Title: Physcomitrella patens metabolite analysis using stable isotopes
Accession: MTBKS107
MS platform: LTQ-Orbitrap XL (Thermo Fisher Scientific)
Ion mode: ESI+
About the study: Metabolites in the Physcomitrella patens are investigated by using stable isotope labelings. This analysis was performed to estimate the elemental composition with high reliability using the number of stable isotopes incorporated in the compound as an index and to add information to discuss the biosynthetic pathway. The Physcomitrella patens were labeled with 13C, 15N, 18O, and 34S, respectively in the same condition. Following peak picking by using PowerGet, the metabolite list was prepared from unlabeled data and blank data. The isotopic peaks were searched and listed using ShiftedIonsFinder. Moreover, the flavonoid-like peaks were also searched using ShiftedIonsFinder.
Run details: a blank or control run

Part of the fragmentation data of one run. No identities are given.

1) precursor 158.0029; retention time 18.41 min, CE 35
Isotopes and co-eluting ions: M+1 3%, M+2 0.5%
idx,Mass,Abundance
1,107.0511,29
2,117.0290,100

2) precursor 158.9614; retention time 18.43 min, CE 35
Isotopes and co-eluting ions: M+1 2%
idx,Mass,Abundance
1,77.0987,5
2,97.0320,100
3,101.1105,3
4,115.0193,17
5,116.9937,14
6,118.0151,9
7,129.0756,8

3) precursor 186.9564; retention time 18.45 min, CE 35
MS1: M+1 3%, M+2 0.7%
idx,Mass,Abundance
1,97.0848,17
2,114.9941,29
3,124.9852,22
4,129.0370,9
5,142.0863,4
6,143.0262,19
7,145.9971,100
8,147.0562,4
9,163.9557,8
10,168.2136,2
11,169.1493,5

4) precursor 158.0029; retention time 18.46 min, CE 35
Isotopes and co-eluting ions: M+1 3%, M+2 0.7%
idx,Mass,Abundance
1,107.0434,27
2,117.0291,100

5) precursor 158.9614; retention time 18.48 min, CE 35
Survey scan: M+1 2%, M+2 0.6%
idx,Mass,Abundance
1,97.0561,100
2,101.0464,3
3,107.0333,2
4,114.9756,16
5,117.0719,10
6,117.9911,9
7,129.0568,9

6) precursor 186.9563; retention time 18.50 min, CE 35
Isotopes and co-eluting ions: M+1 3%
idx,Mass,Abundance
1,97.0365,17
2,115.0189,29
3,125.0047,25
4,129.0630,9
5,142.1643,6
6,142.9995,19
7,145.9861,100
8,147.0591,4
9,163.9056,9
10,169.1203,5

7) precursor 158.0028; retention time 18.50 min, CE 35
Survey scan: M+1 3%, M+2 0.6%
idx,Mass,Abundance
1,107.1089,29
2,117.0441,100

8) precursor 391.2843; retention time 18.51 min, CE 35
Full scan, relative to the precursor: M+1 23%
idx,Mass,Abundance
1,149.0428,100
2,167.1131,22
3,258.9661,3
4,260.0705,6
5,260.7601,8
6,279.0796,28
7,372.9352,3

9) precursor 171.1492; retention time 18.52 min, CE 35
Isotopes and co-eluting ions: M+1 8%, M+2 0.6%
idx,Mass,Abundance
1,73.0664,22
2,90.0697,3
3,99.0721,4
4,101.0651,14
5,110.1433,2
6,115.0853,4
7,125.0932,11
8,127.0411,5
9,129.9905,66
10,135.1297,26
11,139.1842,3
12,143.1581,15
13,150.1315,4
14,151.1697,8
15,152.9766,100
16,154.0622,5
17,155.9837,5
18,162.1810,11

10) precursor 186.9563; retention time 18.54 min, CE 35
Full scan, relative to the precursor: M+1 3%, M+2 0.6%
idx,Mass,Abundance
1,97.0945,16
2,115.0239,27
3,125.0673,22
4,129.0204,8
5,142.0602,4
6,143.0927,20
7,144.0457,2
8,145.9984,100
9,147.0452,4
10,163.9612,8
11,169.1323,5

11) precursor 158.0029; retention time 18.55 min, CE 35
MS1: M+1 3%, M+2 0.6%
idx,Mass,Abundance
1,107.0370,27
2,117.0251,100

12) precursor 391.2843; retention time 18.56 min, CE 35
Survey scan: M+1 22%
idx,Mass,Abundance
1,149.0532,100
2,167.1148,23
3,260.1364,10
4,260.9655,3
5,278.8956,35

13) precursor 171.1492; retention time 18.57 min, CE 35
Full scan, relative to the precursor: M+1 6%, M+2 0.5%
idx,Mass,Abundance
1,72.1009,16
2,89.1177,100
3,130.1491,5
4,153.1676,10

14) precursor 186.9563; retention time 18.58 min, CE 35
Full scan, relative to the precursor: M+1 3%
idx,Mass,Abundance
1,88.1236,3
2,97.0540,17
3,114.9685,32
4,124.9792,26
5,129.0075,9
6,142.1265,4
7,143.0155,20
8,145.9563,100
9,147.0339,6
10,163.8760,9
11,168.1365,2
12,169.1172,7

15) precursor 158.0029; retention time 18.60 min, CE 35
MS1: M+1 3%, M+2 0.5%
idx,Mass,Abundance
1,107.0341,29
2,117.0202,100

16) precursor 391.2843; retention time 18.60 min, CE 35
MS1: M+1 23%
idx,Mass,Abundance
1,149.0752,100
2,167.0902,30
3,259.9857,5
4,278.3431,5
5,278.9745,27

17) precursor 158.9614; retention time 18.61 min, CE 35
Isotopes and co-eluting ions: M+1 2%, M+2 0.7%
idx,Mass,Abundance
1,97.0395,100
2,101.0156,2
3,107.0536,3
4,115.0340,20
5,117.0637,11
6,118.0099,9
7,128.9905,8

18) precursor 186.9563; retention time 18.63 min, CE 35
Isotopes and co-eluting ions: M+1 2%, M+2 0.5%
idx,Mass,Abundance
1,97.0450,16
2,114.9889,30
3,124.9578,23
4,129.0150,9
5,136.0683,2
6,142.1147,5
7,143.0174,22
8,145.9938,100
9,147.0183,5
10,163.9572,10
11,169.1003,6

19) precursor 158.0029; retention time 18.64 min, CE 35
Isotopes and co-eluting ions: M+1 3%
idx,Mass,Abundance
1,107.0725,27
2,117.0406,100

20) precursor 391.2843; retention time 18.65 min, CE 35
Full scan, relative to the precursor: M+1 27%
idx,Mass,Abundance
1,149.0788,100
2,167.1286,22
3,278.2972,4
4,279.0062,31
5,372.9250,2

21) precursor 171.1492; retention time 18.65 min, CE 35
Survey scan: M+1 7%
idx,Mass,Abundance
1,89.9305,2
2,92.8630,13
3,111.1273,12
4,112.1236,2
5,125.0520,14
6,127.1446,25
7,129.0912,17
8,130.1434,100
9,132.9186,4
10,135.0711,14
11,139.0144,9
12,140.9826,2
13,143.1015,23
14,148.0591,4
15,154.1150,3

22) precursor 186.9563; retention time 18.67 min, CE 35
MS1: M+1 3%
idx,Mass,Abundance
1,88.0759,3
2,97.0450,17
3,115.0071,29
4,124.9773,24
5,129.0240,10
6,142.1075,4
7,143.0383,22
8,144.0683,2
9,145.9891,100
10,146.9646,4
11,163.9236,10
12,169.1578,6

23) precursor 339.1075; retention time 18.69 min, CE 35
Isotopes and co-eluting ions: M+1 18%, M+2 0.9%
idx,Mass,Abundance
1,119.1770,4
2,147.0734,100
3,321.3495,2

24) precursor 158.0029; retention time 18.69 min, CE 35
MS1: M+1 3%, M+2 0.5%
idx,Mass,Abundance
1,107.1191,26
2,117.0441,100

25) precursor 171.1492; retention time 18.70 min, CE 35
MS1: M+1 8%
idx,Mass,Abundance
1,84.9651,8
2,101.1390,21
3,125.0834,11
4,126.0831,3
5,130.1233,99
6,143.0624,19
7,149.9657,8
8,153.1177,100
9,154.0317,6
10,156.2041,8
11,160.9024,3
12,162.0975,3

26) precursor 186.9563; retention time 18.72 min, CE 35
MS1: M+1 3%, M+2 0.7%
idx,Mass,Abundance
1,88.1217,3
2,97.0442,17
3,114.9993,28
4,124.9686,24
5,128.9653,9
6,142.0961,5
7,142.9987,22
8,144.0602,3
9,145.9512,100
10,146.9928,4
11,163.8805,9
12,169.0518,5

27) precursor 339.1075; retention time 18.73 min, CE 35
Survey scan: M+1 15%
idx,Mass,Abundance
1,147.0877,100
2,321.3708,4

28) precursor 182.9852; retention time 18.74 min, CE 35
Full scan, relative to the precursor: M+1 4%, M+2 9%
idx,Mass,Abundance
1,123.1231,2
2,138.9961,6
3,142.0058,100

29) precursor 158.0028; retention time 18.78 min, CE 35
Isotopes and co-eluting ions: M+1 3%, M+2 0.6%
idx,Mass,Abundance
1,107.0034,27
2,117.0323,100

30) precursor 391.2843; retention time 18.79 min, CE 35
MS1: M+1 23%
idx,Mass,Abundance
1,149.0424,100
2,167.0958,28
3,278.9377,37

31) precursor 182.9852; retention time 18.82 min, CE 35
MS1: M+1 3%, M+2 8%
idx,Mass,Abundance
1,139.0384,6
2,141.9924,100
3,159.8945,2
4,165.1048,3

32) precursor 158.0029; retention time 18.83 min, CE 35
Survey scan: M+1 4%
idx,Mass,Abundance
1,107.0712,27
2,117.0342,100

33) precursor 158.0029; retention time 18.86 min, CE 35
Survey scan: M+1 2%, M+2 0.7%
idx,Mass,Abundance
1,107.0384,33
2,117.0137,100

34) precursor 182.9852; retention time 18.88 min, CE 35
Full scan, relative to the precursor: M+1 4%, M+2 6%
idx,Mass,Abundance
1,139.0380,5
2,142.0101,100

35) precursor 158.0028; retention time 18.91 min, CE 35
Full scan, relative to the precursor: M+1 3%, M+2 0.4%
idx,Mass,Abundance
1,107.1052,29
2,114.1729,2
3,117.0513,100

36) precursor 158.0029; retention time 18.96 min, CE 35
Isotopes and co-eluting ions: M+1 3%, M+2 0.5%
idx,Mass,Abundance
1,107.0281,29
2,117.0228,100

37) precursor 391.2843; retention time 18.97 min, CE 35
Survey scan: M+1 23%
idx,Mass,Abundance
1,149.0485,100
2,167.0420,23
3,260.2643,10
4,278.0209,3
5,279.0060,27
6,373.2456,2

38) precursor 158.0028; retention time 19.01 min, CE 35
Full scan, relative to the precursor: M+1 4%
idx,Mass,Abundance
1,107.0397,27
2,116.9975,100

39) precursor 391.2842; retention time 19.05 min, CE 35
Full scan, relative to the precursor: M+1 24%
idx,Mass,Abundance
1,149.0600,100
2,167.0994,23
3,259.8975,6
4,278.8364,32
5,373.0277,3

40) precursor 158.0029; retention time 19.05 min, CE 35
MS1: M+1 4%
idx,Mass,Abundance
1,107.0583,27
2,117.0240,100

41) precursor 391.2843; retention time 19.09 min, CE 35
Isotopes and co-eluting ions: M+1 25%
idx,Mass,Abundance
1,149.0453,100
2,167.0847,19
3,279.0349,31
4,349.7623,2

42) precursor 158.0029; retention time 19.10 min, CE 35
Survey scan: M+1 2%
idx,Mass,Abundance
1,107.0354,27
2,114.0175,2
3,117.0214,100

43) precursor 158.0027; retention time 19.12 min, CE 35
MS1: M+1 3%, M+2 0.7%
idx,Mass,Abundance
1,107.0676,26
2,117.0457,100

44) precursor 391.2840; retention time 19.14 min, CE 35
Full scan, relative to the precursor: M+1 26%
idx,Mass,Abundance
1,149.0493,100
2,167.0862,22
3,279.1058,21

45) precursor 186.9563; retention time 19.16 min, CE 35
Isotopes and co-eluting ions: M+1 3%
idx,Mass,Abundance
1,88.0812,3
2,97.0362,16
3,115.0081,28
4,124.9617,23
5,128.9924,9
6,142.0002,4
7,143.0369,20
8,145.9825,100
9,147.0319,4
10,163.9484,9
11,169.1368,7

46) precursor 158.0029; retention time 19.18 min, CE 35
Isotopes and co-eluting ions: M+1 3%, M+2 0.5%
idx,Mass,Abundance
1,107.0234,29
2,117.0611,100

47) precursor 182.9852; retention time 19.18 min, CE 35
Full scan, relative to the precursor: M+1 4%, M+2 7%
idx,Mass,Abundance
1,139.0892,5
2,141.9895,100

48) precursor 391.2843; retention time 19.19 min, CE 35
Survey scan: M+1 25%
idx,Mass,Abundance
1,149.0721,100
2,167.0239,18
3,260.2593,7
4,278.9211,33

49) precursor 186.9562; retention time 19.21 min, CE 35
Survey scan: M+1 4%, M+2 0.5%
idx,Mass,Abundance
1,88.0916,3
2,97.1240,15
3,115.0096,26
4,125.0092,23
5,129.0218,9
6,136.0639,2
7,142.9573,22
8,145.9809,100
9,163.9504,9
10,169.1378,3

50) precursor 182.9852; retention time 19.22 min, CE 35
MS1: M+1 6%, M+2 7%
idx,Mass,Abundance
1,139.1047,6
2,142.0414,100
3,165.1714,2

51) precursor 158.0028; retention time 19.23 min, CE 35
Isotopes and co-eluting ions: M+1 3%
idx,Mass,Abundance
1,107.0277,28
2,117.0139,100

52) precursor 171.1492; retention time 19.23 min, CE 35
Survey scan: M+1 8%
idx,Mass,Abundance
1,83.0937,2
2,89.9863,3
3,96.9019,3
4,100.1216,3
5,111.0674,6
6,113.1096,5
7,115.0617,6
8,125.1102,9
9,127.0587,7
10,129.0591,11
11,130.0606,45
12,135.1719,4
13,141.0159,5
14,143.1527,36
15,153.0267,100
16,156.1344,4

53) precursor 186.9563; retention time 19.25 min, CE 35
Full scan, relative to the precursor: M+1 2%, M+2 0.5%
idx,Mass,Abundance
1,97.1310,14
2,114.9976,30
3,125.0089,24
4,128.9647,9
5,142.0492,5
6,143.0221,22
7,144.0751,3
8,145.9511,100
9,147.0023,5
10,163.8332,8
11,165.1129,2
12,169.0597,6

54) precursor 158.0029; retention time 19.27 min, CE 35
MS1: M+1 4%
idx,Mass,Abundance
1,107.0595,27
2,117.0254,100

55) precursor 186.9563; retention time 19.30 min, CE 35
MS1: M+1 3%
idx,Mass,Abundance
1,97.0411,18
2,115.0334,27
3,125.0750,23
4,126.0807,2
5,128.9424,10
6,142.1290,5
7,143.0423,22
8,145.9672,100
9,147.0216,4
10,163.9518,9
11,165.1949,2
12,169.1299,6

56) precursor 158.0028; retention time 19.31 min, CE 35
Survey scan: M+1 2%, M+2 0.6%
idx,Mass,Abundance
1,107.0558,29
2,117.0484,100

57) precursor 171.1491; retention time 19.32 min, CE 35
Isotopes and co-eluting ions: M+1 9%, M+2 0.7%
idx,Mass,Abundance
1,67.0810,3
2,71.0428,2
3,89.8747,2
4,96.9749,11
5,111.1251,5
6,125.1002,6
7,130.0605,39
8,136.0966,3
9,142.1496,2
10,143.1569,19
11,147.9520,7
12,150.1221,9
13,153.1821,100
14,156.0928,10

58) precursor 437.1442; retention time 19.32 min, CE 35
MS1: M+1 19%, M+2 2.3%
idx,Mass,Abundance
1,181.1444,4
2,249.1265,6
3,260.9641,2
4,267.0244,27
5,273.1408,5
6,279.0225,3
7,285.0605,100
8,291.1400,22
9,297.0215,8
10,315.1356,10
11,333.1527,9
12,356.9803,13
13,383.1910,6
14,390.8797,47
15,391.9459,5
16,401.2271,14
17,419.0446,51

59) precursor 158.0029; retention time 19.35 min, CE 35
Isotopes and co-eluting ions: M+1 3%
idx,Mass,Abundance
1,107.0497,28
2,117.0181,100

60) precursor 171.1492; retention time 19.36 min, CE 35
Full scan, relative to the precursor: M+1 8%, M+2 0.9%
idx,Mass,Abundance
1,77.0981,17
2,90.1029,4
3,93.0924,8
4,113.0886,6
5,114.0272,3
6,125.1669,4
7,125.8479,4
8,129.1483,12
9,130.1128,47
10,148.1583,4
11,150.1262,9
12,150.8943,12
13,153.1715,100
14,154.1323,4
15,158.8530,3

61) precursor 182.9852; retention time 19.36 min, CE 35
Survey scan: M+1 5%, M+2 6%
idx,Mass,Abundance
1,123.1308,2
2,139.1348,6
3,142.0048,100
4,165.0874,3

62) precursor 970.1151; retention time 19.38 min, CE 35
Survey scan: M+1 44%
idx,Mass,Abundance
1,783.0342,100
2,784.0974,3

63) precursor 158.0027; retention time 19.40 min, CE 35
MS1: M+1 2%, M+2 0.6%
idx,Mass,Abundance
1,107.0783,30
2,117.0185,100

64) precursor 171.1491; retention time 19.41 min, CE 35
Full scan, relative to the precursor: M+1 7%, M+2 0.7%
idx,Mass,Abundance
1,89.1239,100
2,129.9404,4
3,135.1618,2

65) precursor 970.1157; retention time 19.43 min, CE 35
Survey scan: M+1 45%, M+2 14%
idx,Mass,Abundance
1,783.0046,100

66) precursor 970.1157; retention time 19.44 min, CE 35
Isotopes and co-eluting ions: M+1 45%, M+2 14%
idx,Mass,Abundance
1,782.9834,37
2,784.0009,100
3,953.8366,4

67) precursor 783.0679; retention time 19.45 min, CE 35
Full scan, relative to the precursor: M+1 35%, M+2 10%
idx,Mass,Abundance
1,257.0935,3
2,259.1484,8
3,273.0327,4
4,275.0452,4
5,277.0566,39
6,285.0716,4
7,290.9742,3
8,303.0325,100
9,318.9737,5
10,328.9892,4
11,331.0466,3
12,337.1191,35
13,411.1924,3
14,429.0496,8
15,445.1166,4
16,463.0977,22
17,481.0656,3
18,765.0495,6

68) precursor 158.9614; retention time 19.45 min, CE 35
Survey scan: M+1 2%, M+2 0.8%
idx,Mass,Abundance
1,77.1041,7
2,81.0924,2
3,97.0453,100
4,101.0846,2
5,107.0221,3
6,114.9982,18
7,117.1191,10
8,118.0860,9
9,129.0837,7
10,141.0485,3

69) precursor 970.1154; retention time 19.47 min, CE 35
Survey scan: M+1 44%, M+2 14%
idx,Mass,Abundance
1,783.0166,100

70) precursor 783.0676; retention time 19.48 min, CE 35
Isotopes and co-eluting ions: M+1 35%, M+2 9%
idx,Mass,Abundance
1,234.9669,4
2,247.0742,4
3,257.0985,6
4,259.1306,9
5,262.9933,3
6,275.1447,6
7,277.0782,49
8,285.0869,5
9,303.0041,100
10,319.1368,7
11,331.0796,5
12,337.0936,35
13,411.0965,3
14,429.0230,7
15,445.0742,6
16,463.0362,23
17,481.1152,3
18,764.9490,8

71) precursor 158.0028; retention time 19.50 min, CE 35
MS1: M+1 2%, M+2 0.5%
idx,Mass,Abundance
1,107.0127,28
2,117.0580,100

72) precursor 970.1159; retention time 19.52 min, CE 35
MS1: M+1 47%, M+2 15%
idx,Mass,Abundance
1,783.0190,100
2,783.9811,3

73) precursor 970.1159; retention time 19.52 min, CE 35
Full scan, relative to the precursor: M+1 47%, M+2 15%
idx,Mass,Abundance
1,277.1465,3
2,783.0959,71
3,784.0452,100
4,784.7022,2

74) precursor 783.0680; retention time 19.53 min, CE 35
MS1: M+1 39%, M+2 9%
idx,Mass,Abundance
1,235.1539,3
2,247.1379,3
3,256.9283,3
4,259.0222,6
5,272.9907,3
6,275.1693,4
7,277.1819,45
8,285.0997,4
9,303.1263,100
10,319.1101,8
11,329.1260,3
12,331.0757,6
13,337.0875,39
14,429.1752,5
15,445.0346,6
16,463.1807,19
17,481.1538,4
18,765.1317,7
